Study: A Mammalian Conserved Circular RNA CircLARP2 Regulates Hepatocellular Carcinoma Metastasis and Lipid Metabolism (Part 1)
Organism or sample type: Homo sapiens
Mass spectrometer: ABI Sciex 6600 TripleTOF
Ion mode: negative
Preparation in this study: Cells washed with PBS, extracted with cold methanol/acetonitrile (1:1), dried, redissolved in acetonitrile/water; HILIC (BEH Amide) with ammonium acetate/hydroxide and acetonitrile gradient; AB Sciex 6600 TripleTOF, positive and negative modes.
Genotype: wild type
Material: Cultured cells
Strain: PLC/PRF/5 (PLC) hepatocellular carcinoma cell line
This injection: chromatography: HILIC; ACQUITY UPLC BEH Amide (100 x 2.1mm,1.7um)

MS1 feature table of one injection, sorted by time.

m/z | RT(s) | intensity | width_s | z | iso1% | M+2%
1368.7673 | 369 | 9.9e4 | 8 | 1 | 60 | -
422.9458 | 369 | 9.4e4 | 17 | - | - | -
508.8776 | 370 | 4.6e5 | 22 | - | - | -
420.9081 | 370 | 2.9e5 | 36 | - | - | -
254.9176 | 370 | 2.0e5 | 17 | - | - | -
232.9153 | 370 | 1.8e5 | 277 | - | - | -
556.8837 | 370 | 1.5e5 | 106 | - | - | -
434.8733 | 370 | 1.3e5 | 13 | - | - | -
618.8539 | 370 | 1.3e5 | 107 | - | - | -
379.9229 | 370 | 1.3e5 | 11 | - | - | -
468.8982 | 370 | 1.2e5 | 17 | - | - | -
316.8881 | 370 | 1.1e5 | 13 | - | - | -
416.8964 | 370 | 1.1e5 | 11 | - | - | -
456.8638 | 370 | 1.0e5 | 13 | - | - | -
343.9960 | 370 | 9.8e4 | 16 | - | - | -
259.9346 | 370 | 9.5e4 | 248 | - | - | -
544.8491 | 370 | 9.4e4 | 6 | - | - | -
446.9070 | 371 | 1.0e6 | 14 | 1 | 9 | -
384.9366 | 371 | 8.0e5 | 46 | - | - | -
440.8899 | 371 | 6.9e5 | 11 | 1 | 10 | -
226.9663 | 371 | 5.0e5 | 12 | - | - | -
1326.7559 | 371 | 4.4e5 | 9 | 1 | 73 | 33
482.8786 | 371 | 2.5e5 | 23 | - | - | -
644.8532 | 371 | 2.3e5 | 15 | - | - | -
352.9206 | 371 | 2.1e5 | 11 | - | - | -
332.9230 | 371 | 2.0e5 | 21 | - | - | -
550.8666 | 371 | 1.9e5 | 106 | - | - | -
217.1123 | 371 | 1.9e5 | 12 | - | - | -
311.9353 | 371 | 1.5e5 | 13 | - | - | -
598.8567 | 371 | 1.4e5 | 15 | - | - | -
570.8487 | 371 | 1.3e5 | 14 | - | - | -
239.9034 | 371 | 1.3e5 | 9 | - | - | -
624.8705 | 371 | 1.2e5 | 20 | - | - | -
492.9005 | 371 | 1.2e5 | 14 | - | - | -
282.9369 | 371 | 1.2e5 | 17 | - | - | -
430.9290 | 371 | 1.2e5 | 10 | - | - | -
346.9032 | 371 | 1.2e5 | 9 | - | - | -
268.9549 | 371 | 1.1e5 | 13 | - | - | -
396.8923 | 371 | 9.9e4 | 11 | - | - | -
308.9077 | 371 | 9.9e4 | 15 | - | - | -
484.8843 | 371 | 9.3e4 | 15 | - | - | -
433.8730 | 371 | 9.3e4 | 17 | - | - | -
514.8945 | 372 | 5.6e5 | 14 | 1 | 10 | -
452.9242 | 372 | 5.4e5 | 15 | - | - | -
576.8653 | 372 | 3.9e5 | 13 | - | - | -
582.8824 | 372 | 3.5e5 | 18 | - | - | -
278.9155 | 372 | 3.0e5 | 12 | - | - | -
249.9785 | 372 | 2.5e5 | 14 | - | - | -
362.9421 | 372 | 2.4e5 | 14 | - | - | -
204.9567 | 372 | 2.1e5 | 12 | - | - | -
650.8702 | 372 | 2.0e5 | 25 | - | - | -
258.9170 | 372 | 1.8e5 | 11 | - | - | -
1069.4676 | 372 | 1.7e5 | 11 | 1 | 55 | -
365.8854 | 372 | 1.6e5 | 14 | - | - | -
712.8408 | 372 | 1.6e5 | 12 | - | - | -
502.8610 | 372 | 1.5e5 | 10 | - | - | -
686.8412 | 372 | 1.5e5 | 9 | - | - | -
530.8684 | 372 | 1.5e5 | 12 | - | - | -
284.9325 | 372 | 1.4e5 | 10 | - | - | -
311.2026 | 372 | 1.4e5 | 12 | - | - | -
256.9963 | 372 | 1.3e5 | 11 | - | - | -
360.9145 | 372 | 1.2e5 | 9 | - | - | -
322.9051 | 372 | 1.2e5 | 17 | - | - | -
224.9387 | 372 | 1.1e5 | 7 | - | - | -
638.8363 | 372 | 1.0e5 | 14 | - | - | -
323.2213 | 372 | 1.0e5 | 8 | - | - | -
780.8293 | 372 | 9.7e4 | 19 | - | - | -
220.1470 | 372 | 9.6e4 | 13 | - | - | -
614.8424 | 372 | 9.3e4 | 16 | - | - | -
656.8872 | 372 | 9.2e4 | 9 | - | - | -
265.1486 | 373 | 8.6e5 | 13 | 1 | 15 | -
256.9557 | 373 | 5.8e5 | 10 | - | - | -
230.9562 | 373 | 4.2e5 | 12 | - | - | -
325.1852 | 373 | 3.6e5 | 13 | 1 | 28 | -
1001.4801 | 373 | 3.2e5 | 12 | 1 | 62 | -
336.3283 | 373 | 2.4e5 | 8 | 1 | 33 | -
371.9021 | 373 | 1.9e5 | 12 | - | - | -
439.8896 | 373 | 1.7e5 | 11 | - | - | -
285.9094 | 373 | 1.6e5 | 10 | - | - | -
401.0790 | 373 | 1.5e5 | 15 | - | - | -
377.2740 | 373 | 1.5e5 | 15 | - | - | -
588.8993 | 373 | 1.5e5 | 13 | - | - | -
424.9125 | 373 | 1.4e5 | 21 | - | - | -
233.9310 | 373 | 1.3e5 | 10 | - | - | -
718.8578 | 373 | 1.3e5 | 11 | - | - | -
612.8371 | 373 | 1.2e5 | 10 | - | - | -
765.4734 | 373 | 1.2e5 | 11 | 1 | 78 | -
322.9149 | 373 | 1.1e5 | 16 | - | - | -
289.9385 | 373 | 9.3e4 | 18 | - | - | -
372.3049 | 374 | 9.8e5 | 10 | 1 | 25 | 29
203.0601 | 374 | 6.8e5 | 12 | - | - | -
933.4926 | 374 | 6.7e5 | 12 | 1 | 70 | 20
311.1695 | 374 | 3.4e5 | 12 | 1 | 16 | -
294.9542 | 374 | 3.3e5 | 11 | - | - | -
520.9116 | 374 | 2.7e5 | 30 | - | - | -
766.5258 | 374 | 2.3e5 | 9 | 1 | 60 | -
264.9351 | 374 | 1.9e5 | 26 | - | - | -
254.9267 | 374 | 1.7e5 | 23 | - | - | -
995.4629 | 374 | 1.7e5 | 11 | 1 | 59 | -
255.2335 | 374 | 1.6e5 | 8 | - | - | -
